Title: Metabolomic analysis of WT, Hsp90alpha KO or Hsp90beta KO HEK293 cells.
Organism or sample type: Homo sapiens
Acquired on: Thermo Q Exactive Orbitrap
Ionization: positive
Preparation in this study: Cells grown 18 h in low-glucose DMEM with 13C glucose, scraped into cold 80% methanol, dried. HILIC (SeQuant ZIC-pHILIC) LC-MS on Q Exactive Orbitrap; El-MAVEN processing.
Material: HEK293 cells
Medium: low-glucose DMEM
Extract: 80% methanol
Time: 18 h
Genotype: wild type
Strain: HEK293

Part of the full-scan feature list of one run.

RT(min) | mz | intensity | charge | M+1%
11.21 | 102.128 | 5.6e6 | - | -
11.21 | 151.070 | 4.7e6 | - | -
11.21 | 513.139 | 1.0e6 | 1 | 12
11.23 | 130.159 | 3.7e6 | - | -
11.23 | 83.060 | 2.5e6 | - | -
11.23 | 148.070 | 3.8e5 | - | -
11.25 | 262.050 | 1.9e6 | - | -
11.25 | 74.096 | 7.9e5 | - | -
11.27 | 148.060 | 3.1e8 | 1 | 10
11.27 | 102.128 | 6.1e6 | - | -
11.27 | 102.055 | 4.3e6 | 1 | 8
11.27 | 152.074 | 2.1e6 | - | -
11.27 | 131.034 | 6.2e5 | - | -
11.27 | 153.077 | 4.9e5 | - | -
11.29 | 130.050 | 5.1e7 | 1 | 7
11.29 | 171.076 | 3.9e6 | 1 | 13
11.29 | 84.044 | 3.6e6 | 1 | 8
11.29 | 149.057 | 1.4e6 | 1 | 16
11.29 | 114.091 | 1.1e6 | - | -
11.29 | 231.097 | 5.8e5 | 1 | 17
11.31 | 84.044 | 3.5e6 | 1 | 9
11.31 | 148.054 | 2.0e6 | - | -
11.31 | 148.055 | 1.9e6 | - | -
11.31 | 295.113 | 5.1e5 | 1 | 24
11.33 | 441.147 | 1.9e6 | 1 | 12
11.33 | 601.178 | 9.9e5 | 1 | 16
11.33 | 477.160 | 9.2e5 | 1 | 10
11.33 | 499.142 | 4.8e5 | - | -
11.33 | 595.158 | 4.1e5 | - | -
11.33 | 471.140 | 3.9e5 | - | -
11.35 | 294.094 | 5.5e6 | 1 | 2
11.35 | 288.074 | 2.5e6 | 1 | 9
11.35 | 435.127 | 8.9e5 | 1 | 20
11.35 | 206.048 | 4.7e5 | - | -
11.38 | 102.128 | 5.6e6 | - | -
11.38 | 132.077 | 7.3e5 | - | -
11.38 | 316.076 | 5.1e5 | 1 | 10
11.40 | 162.076 | 3.8e6 | 1 | 7
11.40 | 144.065 | 4.5e5 | - | -
11.44 | 81.045 | 8.5e5 | - | -
